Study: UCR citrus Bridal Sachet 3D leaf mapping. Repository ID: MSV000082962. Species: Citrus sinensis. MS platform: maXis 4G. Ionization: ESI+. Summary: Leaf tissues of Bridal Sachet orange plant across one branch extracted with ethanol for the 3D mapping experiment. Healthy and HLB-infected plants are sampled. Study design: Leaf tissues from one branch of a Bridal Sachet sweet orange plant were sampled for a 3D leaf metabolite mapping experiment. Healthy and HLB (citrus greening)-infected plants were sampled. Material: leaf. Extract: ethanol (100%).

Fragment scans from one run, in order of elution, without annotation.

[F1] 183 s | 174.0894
111.0404 <128>
115.0389 <86>
121.0509 <100>
125.0537 <138>
132.0055 <62>
134.0607 <121>
138.1310 <80>
154.0695 <131>
167.0126 <73>
172.0831 <48>
174.0879 <999>

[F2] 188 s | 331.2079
83.0864 <60>
106.0746 <53>
113.1315 <38>
145.0294 <51>
149.0584 <68>
184.1444 <66>
211.1320 <45>
219.0752 <34>
263.0078 <47>
279.0544 <49>
282.1966 <34>
285.1492 <36>
311.1374 <51>
315.1309 <47>
329.1929 <525>
331.2105 <999>

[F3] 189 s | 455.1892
85.0290 <33>
127.0344 <46>
145.0486 <38>
151.1139 <36>
191.1460 <54>
237.1535 <36>
266.0656 <46>
277.1110 <39>
309.1402 <47>
325.0948 <36>
351.1383 <53>
369.1512 <761>
370.1516 <113>
381.0776 <38>
382.6502 <38>
389.7346 <38>
434.6717 <35>
455.1905 <999>

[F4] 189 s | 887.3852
145.0274 <113>
209.0284 <66>
209.0982 <76>
298.0246 <92>
347.0779 <76>
351.2168 <66>
355.0850 <69>
369.1145 <76>
369.1482 <148>
371.1102 <66>
427.0803 <69>
454.1856 <92>
455.1876 <999>
456.1925 <503>
638.6740 <82>
667.1497 <121>
791.2463 <74>
838.2563 <66>

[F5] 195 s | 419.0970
105.0344 <999>
106.0331 <72>
123.0476 <60>
146.0679 <43>
251.0574 <189>
255.0596 <41>
279.0483 <75>
280.0419 <43>
297.0609 <227>
298.0640 <45>
301.0459 <49>
301.1754 <40>
337.0811 <40>
347.0822 <52>
383.0739 <55>
399.1975 <77>
401.0916 <147>
402.0759 <56>

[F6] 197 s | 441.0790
127.0375 <94>
146.0221 <97>
152.1238 <94>
177.0537 <105>
205.0500 <101>
224.0381 <155>
235.9887 <115>
239.0301 <87>
245.1537 <115>
280.0756 <108>
314.0411 <94>
327.1835 <115>
342.0908 <115>
373.0461 <83>
410.0928 <90>
413.2161 <90>
439.2328 <191>
441.0828 <999>

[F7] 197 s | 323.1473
114.9669 <111>
145.0245 <106>
181.1170 <97>
188.0325 <102>
203.9870 <102>
207.0638 <55>
213.0836 <97>
239.0942 <88>
240.9948 <51>
275.1099 <79>
277.1896 <111>
286.9952 <74>
287.0373 <102>
304.1931 <60>
320.0182 <74>
321.2054 <74>
323.1458 <999>

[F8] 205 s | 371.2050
137.0597 <84>
149.0552 <88>
158.9915 <88>
175.0706 <103>
183.0381 <72>
191.1266 <111>
197.1140 <122>
198.9686 <69>
206.1179 <80>
237.0815 <80>
282.0991 <99>
296.0676 <88>
329.0972 <72>
331.0744 <80>
345.1205 <114>
353.2449 <95>
355.1472 <80>
371.2046 <999>

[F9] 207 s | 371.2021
116.0643 <128>
130.0794 <123>
134.0321 <113>
161.0631 <123>
177.0538 <98>
178.0074 <103>
189.0430 <118>
204.0770 <108>
207.0846 <118>
211.0052 <103>
239.0226 <103>
258.9984 <217>
300.1356 <123>
301.1187 <98>
347.8510 <103>
351.0692 <108>
362.0757 <157>
371.2046 <999>

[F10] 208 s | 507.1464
177.0529 <568>
178.0562 <148>
223.1678 <41>
284.0711 <104>
285.0703 <46>
312.0656 <70>
330.0698 <85>
345.0948 <999>
346.0992 <248>
347.1042 <49>
467.2232 <54>
507.1516 <648>

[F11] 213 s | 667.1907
97.0285 <52>
272.0666 <136>
300.0607 <97>
328.0567 <106>
346.0660 <85>
361.0921 <999>
362.0954 <123>
667.1924 <73>

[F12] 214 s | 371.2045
80.0550 <81>
83.0460 <51>
128.0607 <51>
131.0020 <53>
145.1246 <51>
169.0056 <65>
173.0901 <51>
193.1196 <92>
201.0474 <58>
237.1310 <81>
237.1626 <60>
243.0220 <65>
267.0027 <58>
281.0795 <67>
322.1411 <72>
333.0883 <67>
353.0714 <203>
371.2023 <999>

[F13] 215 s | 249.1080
105.0322 <126>
127.0382 <146>
191.0244 <151>
197.0093 <101>
205.0900 <131>
233.1600 <166>
233.1870 <136>
249.1070 <999>

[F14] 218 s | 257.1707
141.0607 <43>
162.0605 <29>
221.1537 <36>
234.9971 <40>
257.1715 <999>

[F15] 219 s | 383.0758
105.0317 <999>
117.0908 <401>
133.0842 <118>
173.0402 <100>
175.1350 <96>
193.1393 <214>
202.0504 <153>
207.0804 <122>
233.1709 <135>
269.1497 <131>
277.0932 <92>
291.2233 <105>
296.3329 <118>
367.2672 <785>
368.2782 <297>
368.3076 <113>
381.1551 <113>
383.0717 <262>

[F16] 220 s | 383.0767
105.0342 <999>
117.0910 <207>
175.1361 <78>
209.1145 <88>
233.0482 <92>
233.1750 <95>
241.1783 <146>
283.2005 <85>
285.1303 <88>
313.0863 <156>
320.9885 <95>
354.0694 <116>
367.2664 <751>
368.2660 <221>
368.3147 <85>
373.1201 <88>
381.2273 <166>
383.0712 <235>

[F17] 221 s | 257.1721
105.0339 <91>
129.0858 <56>
213.0923 <56>
215.0675 <125>
257.1720 <999>

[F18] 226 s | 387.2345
137.1332 <23>
167.0666 <52>
181.0464 <29>
208.0084 <22>
256.0333 <23>
263.0984 <21>
269.1680 <24>
271.1520 <22>
287.1040 <26>
320.9974 <21>
331.0832 <31>
335.0971 <40>
339.1458 <21>
349.2469 <22>
368.2683 <42>
385.1323 <37>
385.2153 <38>
387.2349 <999>

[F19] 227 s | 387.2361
193.0635 <27>
197.1134 <29>
244.1304 <27>
275.2001 <46>
276.2061 <24>
282.9864 <30>
304.0556 <26>
329.1946 <30>
331.0812 <39>
349.2356 <63>
358.1041 <30>
367.2259 <30>
368.0751 <39>
377.0823 <77>
385.1398 <16>
385.2233 <34>
385.2910 <77>
387.2343 <999>

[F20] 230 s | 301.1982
149.1344 <46>
191.0504 <43>
207.0843 <53>
210.0188 <61>
219.0927 <46>
235.0252 <79>
253.0839 <114>
271.0842 <58>
299.1857 <41>
301.1968 <999>

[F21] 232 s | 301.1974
158.9922 <143>
181.0628 <123>
218.9926 <54>
237.1299 <103>
253.0899 <138>
267.1993 <98>
281.0155 <79>
293.1381 <103>
301.1971 <999>

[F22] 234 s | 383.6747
117.0363 <44>
130.0633 <46>
173.0573 <34>
178.1214 <33>
202.0705 <33>
240.0882 <34>
247.0818 <34>
264.2759 <38>
286.1016 <35>
289.1556 <37>
291.0828 <44>
298.1278 <74>
354.6646 <55>
360.6765 <66>
369.1678 <48>
374.6737 <106>
375.1706 <64>
383.6740 <999>

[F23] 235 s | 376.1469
127.1133 <31>
130.0631 <288>
179.0582 <31>
202.0537 <30>
215.0525 <29>
228.0659 <67>
243.0480 <34>
254.0834 <37>
262.0360 <37>
268.0979 <60>
282.0666 <33>
284.0985 <40>
307.1101 <32>
312.1180 <90>
342.0839 <32>
361.0835 <43>
362.1439 <41>
376.1440 <999>

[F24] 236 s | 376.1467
130.0627 <284>
136.0026 <39>
155.0122 <40>
170.0586 <125>
211.0297 <51>
244.0974 <53>
262.1062 <48>
293.1308 <53>
299.0989 <43>
342.0935 <49>
344.1378 <45>
345.0585 <186>
345.1227 <48>
346.0519 <39>
362.1587 <57>
374.1600 <75>
374.2188 <39>
376.1483 <999>

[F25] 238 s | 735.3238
131.0449 <39>
146.0499 <43>
263.1568 <38>
282.1502 <47>
327.1406 <49>
364.1428 <49>
376.1503 <64>
489.3362 <37>
522.2388 <40>
579.2641 <50>
636.2826 <39>
707.3198 <102>
708.3348 <92>
714.3527 <66>
715.3557 <70>
732.3024 <117>
733.8221 <48>
735.3271 <999>

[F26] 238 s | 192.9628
114.9989 <71>
131.0019 <77>
135.0232 <116>
146.0872 <95>
148.9702 <86>
174.9509 <454>
174.9849 <50>
176.9492 <157>
192.9612 <999>

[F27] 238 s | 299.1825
157.0719 <52>
201.0050 <36>
207.0499 <43>
240.0306 <59>
286.0565 <81>
287.0462 <45>
297.1769 <54>
299.1819 <999>

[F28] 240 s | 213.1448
135.1174 <63>
202.1109 <51>
205.0945 <41>
213.1461 <999>

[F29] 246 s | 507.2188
86.0358 <82>
127.0476 <73>
139.1070 <82>
214.0323 <73>
248.1653 <67>
250.0565 <82>
263.0280 <84>
320.2294 <70>
375.1645 <67>
408.2636 <90>
421.2305 <111>
430.3186 <67>
462.1878 <87>
463.0823 <70>
463.2311 <160>
489.1841 <67>
497.2683 <82>
507.2254 <999>

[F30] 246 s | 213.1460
131.0831 <44>
163.0508 <109>
167.0066 <65>
168.1446 <54>
170.0392 <92>
171.1063 <102>
172.9575 <44>
179.0349 <82>
179.1463 <119>
204.0993 <78>
213.1438 <999>

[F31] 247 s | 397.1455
124.1214 <93>
133.0188 <62>
189.1306 <89>
196.1464 <51>
277.1392 <105>
288.1214 <105>
317.9361 <82>
323.1732 <43>
325.0584 <47>
325.1199 <346>
354.0133 <113>
381.2895 <82>
395.1958 <82>
395.2395 <62>
397.1452 <999>

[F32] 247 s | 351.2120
119.0872 <83>
174.0801 <137>
175.1078 <104>
195.0984 <121>
221.0106 <54>
228.1417 <129>
252.9644 <50>
266.9524 <87>
274.9455 <183>
289.1175 <158>
292.2125 <79>
304.1375 <100>
311.1337 <62>
326.9928 <142>
330.0193 <96>
351.2152 <999>

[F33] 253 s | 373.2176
112.0451 <52>
142.9978 <52>
187.1072 <46>
212.1040 <61>
235.0888 <50>
245.0974 <71>
265.0705 <55>
265.1384 <40>
279.0244 <46>
279.0601 <50>
282.1091 <78>
311.0595 <42>
313.1994 <42>
321.8235 <63>
340.1095 <44>
363.9612 <44>
371.2500 <76>
373.2188 <999>

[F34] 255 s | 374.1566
124.0263 <329>
144.0057 <266>
149.0134 <287>
155.9794 <287>
191.0764 <393>
199.0206 <266>
200.9995 <414>
211.0597 <298>
218.0796 <393>
244.1184 <446>
248.9361 <308>
268.0919 <298>
293.0544 <829>
293.1327 <563>
313.1927 <680>
325.1210 <999>
327.1169 <329>
333.1019 <266>

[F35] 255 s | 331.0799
93.0701 <77>
113.0531 <87>
185.1238 <77>
201.0472 <67>
223.1087 <71>
247.2962 <100>
255.1171 <90>
266.0618 <64>
272.9197 <100>
274.0331 <67>
289.1084 <80>
297.0618 <77>
301.0333 <167>
315.0489 <64>
316.0592 <999>
317.0595 <283>
329.1912 <267>
331.0827 <864>

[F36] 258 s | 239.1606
85.0651 <65>
121.1006 <63>
163.1469 <53>
201.0777 <39>
201.9720 <77>
239.1591 <999>

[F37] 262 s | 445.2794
155.0657 <30>
168.9812 <20>
177.0570 <56>
203.0149 <28>
203.1762 <26>
207.0553 <22>
242.1783 <22>
243.0949 <17>
273.0421 <34>
293.0561 <25>
293.1316 <28>
333.0233 <28>
350.2362 <32>
368.0932 <18>
424.9149 <22>
432.1346 <23>
443.2616 <100>
445.2766 <999>

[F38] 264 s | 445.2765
103.0599 <16>
119.0976 <16>
221.0369 <27>
239.1133 <22>
277.1165 <15>
293.1265 <24>
311.1629 <18>
316.0961 <15>
317.1782 <17>
389.1272 <18>
404.1717 <18>
410.6688 <19>
429.2145 <26>
438.1848 <19>
443.0868 <15>
443.2056 <29>
443.2755 <18>
445.2751 <999>

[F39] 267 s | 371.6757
181.0595 <44>
199.1114 <44>
285.1388 <53>
292.1390 <84>
304.1624 <44>
312.1504 <58>
314.0760 <61>
326.6633 <79>
328.1549 <44>
335.6669 <54>
340.6537 <163>
341.1595 <66>
349.6607 <191>
350.1626 <56>
353.6661 <57>
360.0822 <62>
362.6714 <75>
371.6757 <999>

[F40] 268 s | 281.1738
91.0535 <104>
93.0783 <87>
94.0752 <117>
95.0536 <104>
96.0896 <104>
97.0632 <87>
107.0844 <83>
109.1019 <96>
133.1032 <92>
135.1105 <108>
149.0953 <108>
161.0969 <75>
171.1149 <133>
190.1272 <100>
208.1363 <87>
265.0493 <87>
281.1762 <999>

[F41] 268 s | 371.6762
279.1214 <44>
298.1463 <33>
299.1408 <39>
300.1488 <35>
314.0801 <35>
315.0887 <44>
326.6592 <94>
328.0575 <35>
328.1540 <34>
329.6609 <45>
340.6592 <208>
341.1601 <59>
343.0815 <317>
344.0844 <82>
349.6614 <212>
350.1650 <85>
358.1026 <69>
371.6750 <999>

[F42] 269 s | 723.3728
221.1259 <127>
306.1405 <167>
349.6605 <232>
371.6747 <999>
372.1741 <307>
419.2317 <110>
610.3342 <142>
638.3289 <284>
639.3271 <110>
654.3642 <120>
664.3430 <144>
682.3566 <410>
683.3546 <210>
698.3849 <179>
704.3979 <709>
705.4031 <382>
708.3672 <162>
723.3671 <512>

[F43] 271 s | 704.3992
171.1110 <128>
177.0522 <106>
221.1313 <111>
249.1179 <122>
287.1363 <106>
306.1370 <133>
329.1456 <174>
368.2522 <111>
395.1180 <100>
419.2225 <109>
502.2911 <111>
591.3216 <100>
669.3677 <109>
676.4036 <114>
677.4026 <106>
686.3903 <277>
687.3870 <176>
704.4013 <999>

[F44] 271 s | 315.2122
95.0836 <81>
109.0979 <68>
123.0436 <98>
173.0906 <81>
173.1183 <111>
175.1153 <85>
177.0111 <90>
179.1343 <120>
184.0012 <107>
233.0118 <98>
233.0814 <141>
263.8716 <77>
277.2059 <85>
277.2416 <94>
280.1643 <90>
295.1476 <94>
313.1960 <98>
315.2123 <999>

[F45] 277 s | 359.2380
157.0789 <75>
172.0859 <69>
224.9906 <54>
253.0392 <54>
265.0750 <69>
274.9073 <48>
285.0954 <36>
298.0660 <78>
300.9292 <57>
301.0914 <54>
320.1872 <48>
327.1323 <51>
337.9917 <109>
338.9064 <45>
357.1867 <85>
359.2371 <999>

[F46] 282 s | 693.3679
224.9286 <44>
269.1730 <48>
289.1078 <49>
301.2663 <49>
330.0535 <58>
413.2049 <49>
443.2898 <90>
445.3103 <193>
454.1802 <48>
469.2201 <49>
487.3799 <49>
514.0867 <53>
589.3677 <89>
607.3678 <119>
649.3808 <539>
650.3812 <250>
651.1880 <46>
693.3701 <999>

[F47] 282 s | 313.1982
151.1121 <105>
182.1176 <59>
206.9827 <53>
249.1488 <39>
287.2376 <59>
311.2160 <49>
313.2020 <999>

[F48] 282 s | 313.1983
109.1023 <41>
119.0523 <43>
131.0483 <38>
143.0906 <66>
149.0576 <72>
202.1002 <57>
206.0055 <47>
238.1173 <43>
253.1367 <24>
255.0499 <32>
255.1395 <36>
267.1771 <57>
269.1150 <36>
303.0767 <36>
305.1250 <45>
311.1617 <32>
311.2269 <28>
313.1992 <999>

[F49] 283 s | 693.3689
145.1143 <88>
163.0608 <68>
177.0457 <71>
177.0863 <65>
243.1118 <79>
275.1344 <68>
301.1727 <125>
313.1371 <68>
321.2833 <102>
349.1939 <173>
443.1788 <79>
445.3194 <99>
557.2217 <88>
563.2637 <79>
649.3812 <594>
650.3826 <116>
651.2178 <74>
693.3646 <999>

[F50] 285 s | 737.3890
280.0085 <38>
294.0604 <37>
327.1158 <44>
343.2352 <36>
430.2825 <38>
471.3233 <75>
489.3442 <72>
517.3433 <37>
531.3624 <41>
633.3823 <100>
633.4287 <44>
651.3978 <345>
652.3984 <62>
664.9914 <38>
693.3991 <728>
694.4113 <294>
695.4095 <65>
737.3951 <999>

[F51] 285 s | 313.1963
108.0109 <83>
136.0239 <83>
137.0934 <77>
142.0711 <77>
182.0692 <145>
186.9888 <92>
223.1320 <77>
226.0515 <136>
247.0839 <77>
253.0364 <74>
254.0576 <999>
257.0378 <139>
264.0787 <122>
282.0532 <952>
283.0580 <133>
285.0422 <122>
300.0601 <522>
313.1964 <252>

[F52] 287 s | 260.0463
147.0633 <84>
149.0428 <81>
151.0244 <126>
167.0041 <98>
167.0549 <95>
179.1448 <79>
186.0253 <143>
187.0171 <146>
192.1024 <76>
195.0332 <460>
210.0060 <79>
223.0605 <387>
224.0636 <396>
225.0420 <539>
226.0464 <323>
227.0202 <135>
242.9996 <101>
260.0459 <999>

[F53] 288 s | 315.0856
103.0230 <100>
114.9519 <100>
134.1033 <88>
136.0188 <88>
149.0619 <84>
186.0407 <126>
219.0866 <84>
246.1105 <107>
253.0502 <103>
254.0546 <394>
255.0665 <88>
271.0621 <172>
282.0478 <199>
285.0388 <149>
287.1096 <107>
299.0624 <184>
300.0615 <302>
315.0823 <999>

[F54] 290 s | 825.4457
555.4233 <66>
559.3861 <336>
560.3872 <117>
561.4120 <82>
577.4004 <75>
578.3918 <61>
605.3883 <72>
606.4038 <96>
609.6420 <70>
721.4290 <147>
739.4485 <371>
740.4506 <108>
741.4498 <78>
781.4559 <734>
782.4553 <270>
783.4595 <118>
821.4938 <189>
825.4496 <999>

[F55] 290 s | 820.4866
89.0610 <151>
111.1155 <151>
133.0847 <302>
177.1095 <445>
311.0490 <165>
367.0804 <188>
537.4031 <458>
538.4067 <188>
555.4063 <614>
559.3783 <156>
560.3725 <257>
583.7280 <151>
721.4363 <160>
739.4418 <664>
740.4445 <156>
781.4626 <999>
782.4244 <174>
820.4921 <980>

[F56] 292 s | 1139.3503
365.0620 <69>
395.1091 <999>
396.1121 <200>
767.2310 <190>
768.2343 <72>

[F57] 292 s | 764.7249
365.0621 <59>
371.0587 <69>
395.1091 <999>
396.1131 <161>
578.1620 <102>
578.6621 <68>

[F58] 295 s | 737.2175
365.0963 <431>
366.1120 <72>
395.1102 <999>
396.1133 <163>

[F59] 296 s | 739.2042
365.0519 <67>
365.1001 <566>
366.0978 <87>
367.1231 <57>
380.0889 <42>
395.1120 <999>
396.0403 <56>
396.1082 <102>
397.1237 <108>
398.1209 <48>

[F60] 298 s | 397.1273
197.0159 <143>
223.1161 <176>
234.8780 <111>
249.0206 <97>
262.9083 <79>
270.1742 <74>
276.1450 <111>
301.1364 <106>
303.1295 <92>
341.1181 <157>
342.0942 <83>
374.1099 <92>
377.0843 <97>
392.1419 <171>
395.1129 <199>
395.1918 <97>
395.2223 <106>
397.1273 <999>

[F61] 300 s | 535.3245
85.0304 <125>
137.1250 <142>
149.1102 <100>
177.0385 <92>
177.0505 <112>
208.0643 <117>
251.1295 <142>
267.2136 <100>
279.1543 <999>
286.1674 <100>
307.1508 <204>
336.1667 <96>
390.7685 <96>
411.3049 <154>
421.0661 <87>
440.1112 <108>
513.2699 <121>
533.2763 <117>

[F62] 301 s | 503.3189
115.0729 <36>
127.0359 <20>
177.0154 <20>
177.0569 <31>
181.0891 <35>
251.0131 <12>
288.8209 <24>
304.1037 <21>
337.0986 <21>
347.9875 <21>
376.1267 <18>
376.9836 <22>
389.2609 <30>
429.3040 <25>
448.2814 <39>
461.1570 <21>
501.2917 <32>
503.3212 <999>

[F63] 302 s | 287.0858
133.0596 <91>
158.9950 <101>
171.1741 <69>
177.0437 <69>
190.9682 <158>
195.0851 <129>
220.1001 <79>
228.0462 <113>
233.1152 <158>
235.1242 <98>
243.0813 <110>
255.1449 <82>
255.1635 <79>
259.0322 <72>
261.0936 <104>
268.0082 <104>
284.1204 <82>
287.0876 <999>

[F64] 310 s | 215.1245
104.0153 <89>
105.0546 <443>
121.0907 <86>
129.0663 <98>
141.0882 <151>
150.0536 <98>
155.0509 <101>
157.0173 <141>
158.0197 <89>
167.0313 <105>
169.0568 <92>
171.0998 <120>
183.0656 <101>
186.9900 <95>
187.1161 <89>
191.0987 <120>
210.0340 <86>
215.1222 <999>

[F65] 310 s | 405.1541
123.0384 <65>
167.9999 <75>
183.0244 <117>
189.1032 <65>
191.0668 <58>
193.0488 <68>
211.0228 <191>
215.1284 <56>
226.0439 <128>
241.0714 <999>
242.0622 <96>
305.0142 <54>
371.1754 <75>
373.0970 <77>
390.1240 <77>
394.1218 <54>
403.1341 <236>
405.1565 <514>

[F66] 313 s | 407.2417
146.0483 <62>
178.1305 <65>
181.0338 <86>
214.9821 <68>
219.1377 <62>
244.9722 <80>
256.9164 <62>
295.1507 <62>
296.0579 <95>
297.9667 <59>
311.8946 <68>
330.2691 <86>
372.2899 <65>
374.1904 <80>
405.0778 <59>
405.1517 <109>
405.1802 <83>
407.2402 <999>

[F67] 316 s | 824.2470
395.0742 <218>
401.0709 <72>
410.0978 <103>
425.1215 <999>
426.1241 <169>
623.1814 <100>
623.6811 <63>

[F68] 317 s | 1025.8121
320.0373 <76>
393.0782 <71>
394.0693 <62>
401.0720 <942>
402.0764 <111>
410.0721 <61>
416.0946 <121>
425.1193 <236>
431.1224 <80>
440.1222 <75>
593.6350 <78>
594.1408 <66>
608.1602 <266>
608.6555 <173>
623.1799 <999>
623.6786 <955>
624.1868 <442>
624.6871 <131>

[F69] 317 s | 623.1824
177.0555 <47>
209.0315 <46>
233.0365 <58>
261.0078 <50>
267.1450 <59>
308.0172 <58>
321.0649 <62>
379.0598 <100>
398.0302 <46>
401.0681 <391>
407.0804 <69>
407.1101 <50>
409.0896 <65>
416.0979 <97>
425.0962 <78>
554.8784 <49>
608.1801 <49>
623.1816 <999>

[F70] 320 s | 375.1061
169.0071 <76>
189.0579 <44>
197.0029 <101>
245.0359 <41>
253.0572 <49>
261.0919 <55>
314.0786 <72>
315.0848 <44>
327.0498 <191>
327.1476 <46>
333.1954 <43>
342.0699 <104>
345.0548 <176>
360.0801 <102>
373.1112 <88>
373.2538 <999>
375.1088 <528>

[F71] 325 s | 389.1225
91.0585 <67>
175.0036 <45>
185.0585 <45>
191.0701 <36>
199.0443 <42>
297.0706 <35>
298.0648 <56>
311.0798 <47>
313.0654 <151>
316.0674 <35>
331.0833 <447>
332.0752 <82>
333.0941 <36>
341.0592 <46>
355.0883 <67>
356.0876 <96>
374.1017 <120>
389.1254 <999>

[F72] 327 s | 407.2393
139.1096 <45>
157.0944 <106>
269.8893 <64>
298.6739 <72>
316.0916 <136>
322.6589 <102>
331.1516 <87>
349.1989 <109>
360.1239 <53>
365.0979 <106>
371.0265 <98>
375.0951 <57>
405.1050 <147>
405.1562 <158>
405.2183 <90>
407.2396 <999>

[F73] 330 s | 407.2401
136.1167 <39>
177.0025 <28>
250.1210 <34>
281.0447 <25>
301.0617 <26>
341.7802 <34>
355.1614 <25>
360.1199 <26>
365.1476 <26>
373.1258 <25>
386.7293 <40>
388.9169 <43>
396.8739 <26>
399.2074 <26>
403.1304 <39>
404.1196 <37>
405.2369 <70>
407.2379 <999>

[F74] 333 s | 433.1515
171.0976 <20>
179.1390 <26>
289.0745 <20>
328.0383 <24>
345.1069 <20>
360.0799 <30>
360.9920 <20>
389.1056 <22>
389.8889 <22>
400.0852 <24>
403.1027 <329>
404.0952 <38>
415.2134 <20>
418.1245 <75>
419.1185 <20>
426.6630 <32>
431.2593 <32>
433.1499 <999>
